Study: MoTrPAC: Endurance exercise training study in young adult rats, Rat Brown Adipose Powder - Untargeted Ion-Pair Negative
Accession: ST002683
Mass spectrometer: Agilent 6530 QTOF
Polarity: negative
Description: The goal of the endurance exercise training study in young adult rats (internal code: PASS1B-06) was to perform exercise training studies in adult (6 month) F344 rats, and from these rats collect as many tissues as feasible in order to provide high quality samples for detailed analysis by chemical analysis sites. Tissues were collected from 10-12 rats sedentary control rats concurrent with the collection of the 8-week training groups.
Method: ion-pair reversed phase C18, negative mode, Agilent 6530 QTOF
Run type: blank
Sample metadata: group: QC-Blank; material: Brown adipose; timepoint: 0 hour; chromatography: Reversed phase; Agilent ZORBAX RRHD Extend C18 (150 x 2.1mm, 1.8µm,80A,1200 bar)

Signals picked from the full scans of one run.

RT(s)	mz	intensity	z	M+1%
853	1008.990	2.3e3	-	-
853	131.939	2.1e3	-	-
853	928.987	2.0e3	-	-
853	811.969	2.0e3	-	-
853	966.991	1.9e3	-	-
853	922.985	1.9e3	-	-
853	914.990	1.9e3	-	-
853	924.016	1.7e3	-	-
853	892.985	1.5e3	-	-
853	481.276	1.4e3	-	-
853	828.754	1.3e3	-	-
854	1176.995	3.7e3	-	-
854	1167.001	3.7e3	-	-
854	1116.995	3.7e3	-	-
854	1174.999	3.6e3	-	-
854	1038.979	3.6e3	-	-
854	1094.991	3.1e3	1	83
854	1064.992	3.1e3	-	-
854	1068.014	3.0e3	-	-
854	1002.989	2.8e3	-	-
854	1164.009	2.6e3	-	-
854	992.989	2.5e3	-	-
854	985.995	2.5e3	1	92
854	1032.993	2.5e3	-	-
854	971.999	2.5e3	-	-
854	973.991	2.1e3	-	-
854	415.334	2.1e3	-	-
854	954.989	2.0e3	-	-
854	912.985	1.6e3	-	-
854	922.994	1.6e3	-	-
854	881.992	1.6e3	-	-
854	851.985	1.4e3	1	75
855	1108.994	3.3e3	-	-
855	1156.011	3.3e3	-	-
855	1032.006	3.2e3	-	-
855	1100.990	3.1e3	-	-
855	1138.995	3.1e3	-	-
855	1100.008	3.1e3	-	-
855	1104.005	3.1e3	-	-
855	1192.011	3.0e3	-	-
